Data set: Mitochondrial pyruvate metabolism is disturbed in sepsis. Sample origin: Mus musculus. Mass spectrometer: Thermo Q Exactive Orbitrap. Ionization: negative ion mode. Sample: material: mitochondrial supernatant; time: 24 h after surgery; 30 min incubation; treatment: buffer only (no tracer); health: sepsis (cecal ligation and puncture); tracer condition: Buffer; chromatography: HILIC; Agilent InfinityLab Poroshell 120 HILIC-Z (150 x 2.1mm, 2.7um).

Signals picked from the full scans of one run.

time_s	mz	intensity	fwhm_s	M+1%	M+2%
1556	241.056	8.8e5	14	-	-
1556	170.910	5.4e5	91	-	-
1557	383.290	6.5e5	34	-	-
1557	325.200	5.5e5	19	-	-
1557	335.209	5.1e5	17	-	-
1557	224.027	3.9e5	14	-	-
1558	325.284	3.8e5	36	-	-
1558	271.173	3.7e5	25	-	-
1559	174.908	5.8e5	83	-	-
1559	484.375	5.2e5	14	-	-
1560	239.059	8.0e6	14	6	-
1560	102.056	2.0e6	20	-	-
1560	186.150	1.8e6	33	-	-
1560	327.264	5.1e5	20	-	-
1560	334.248	3.4e6	16	-	-
1560	292.191	1.8e6	14	-	-
1560	316.211	1.3e6	23	-	-
1560	240.059	1.2e6	14	-	-
1560	291.170	6.8e5	18	-	-
1560	370.233	4.1e5	16	-	-
1560	399.285	3.5e5	20	-	-
1560	253.082	3.4e5	6	-	-
1560	339.190	3.2e5	13	-	-
1561	411.321	6.7e5	62	-	-
1561	293.222	3.2e5	20	-	-
1561	338.268	3.1e5	13	-	-
1561	230.175	3.1e5	28	-	-
1561	352.156	7.4e5	144	-	-
1561	159.894	4.1e5	105	-	-
1561	343.222	3.1e5	15	-	-
1561	169.051	3.0e5	9	-	-
1562	176.909	8.6e5	87	-	-
1562	172.134	4.0e5	43	-	-
1562	401.337	3.4e5	24	-	-
1562	421.269	3.3e5	21	-	-
1562	293.194	3.1e5	12	-	-
1563	322.201	7.5e5	18	-	-
1563	427.353	4.9e5	31	-	-
1563	156.895	3.9e5	104	-	-
1563	353.315	3.4e5	18	-	-
